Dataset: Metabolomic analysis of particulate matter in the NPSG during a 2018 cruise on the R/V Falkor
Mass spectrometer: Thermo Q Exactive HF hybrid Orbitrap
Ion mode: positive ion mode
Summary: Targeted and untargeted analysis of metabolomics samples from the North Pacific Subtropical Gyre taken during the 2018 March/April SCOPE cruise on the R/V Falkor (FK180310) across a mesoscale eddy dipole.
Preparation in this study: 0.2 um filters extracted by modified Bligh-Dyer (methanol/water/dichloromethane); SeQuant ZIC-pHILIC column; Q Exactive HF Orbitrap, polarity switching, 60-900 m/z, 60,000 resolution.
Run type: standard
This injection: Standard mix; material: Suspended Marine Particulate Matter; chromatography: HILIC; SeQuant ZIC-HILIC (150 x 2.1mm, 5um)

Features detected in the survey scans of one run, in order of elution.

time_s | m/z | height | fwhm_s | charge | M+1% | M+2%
715 | 145.049 | 4.6e4 | 28 | - | - | -
715 | 648.885 | 4.1e4 | 22 | - | - | -
715 | 192.954 | 3.8e4 | 15 | - | - | -
715 | 331.962 | 3.7e4 | 31 | - | - | -
715 | 114.055 | 3.5e4 | 7 | - | - | -
715 | 183.160 | 3.4e4 | 15 | - | - | -
715 | 258.134 | 3.4e4 | 21 | - | - | -
716 | 183.032 | 1.0e5 | 6 | - | - | -
716 | 310.988 | 6.0e4 | 135 | - | - | -
716 | 274.274 | 5.9e4 | 226 | - | - | -
716 | 480.940 | 5.9e4 | 100 | - | - | -
716 | 244.155 | 4.6e4 | 87 | - | - | -
716 | 153.077 | 4.0e4 | 36 | - | - | -
716 | 183.138 | 4.0e4 | 10 | - | - | -
716 | 138.103 | 3.7e4 | 21 | - | - | -
716 | 152.107 | 3.6e4 | 24 | - | - | -
716 | 330.965 | 3.6e4 | 5 | - | - | -
717 | 327.001 | 5.5e4 | 124 | - | - | -
717 | 230.139 | 5.1e4 | 55 | - | - | -
717 | 201.021 | 5.0e4 | 45 | - | - | -
717 | 271.154 | 4.8e4 | 70 | - | - | -
717 | 149.060 | 4.2e4 | 18 | - | - | -
717 | 211.096 | 4.1e4 | 7 | - | - | -
717 | 364.233 | 4.0e4 | 11 | - | - | -
717 | 101.053 | 4.0e4 | 5 | - | - | -
717 | 163.075 | 4.0e4 | 8 | - | - | -
717 | 167.093 | 3.9e4 | 15 | - | - | -
717 | 277.199 | 3.6e4 | 19 | - | - | -
717 | 272.010 | 3.6e4 | 15 | - | - | -
717 | 180.102 | 3.6e4 | 11 | - | - | -
717 | 320.170 | 3.4e4 | 9 | - | - | -
718 | 115.123 | 5.0e4 | 15 | - | - | -
718 | 285.030 | 3.8e4 | 18 | - | - | -
718 | 177.127 | 3.6e4 | 6 | - | - | -
718 | 396.005 | 3.5e4 | 13 | - | - | -
718 | 172.097 | 3.4e4 | 20 | - | - | -
719 | 269.062 | 5.1e4 | 11 | - | - | -
719 | 332.207 | 3.8e4 | 13 | - | - | -
719 | 168.102 | 3.5e4 | 9 | - | - | -
720 | 712.878 | 4.8e4 | 10 | - | - | -
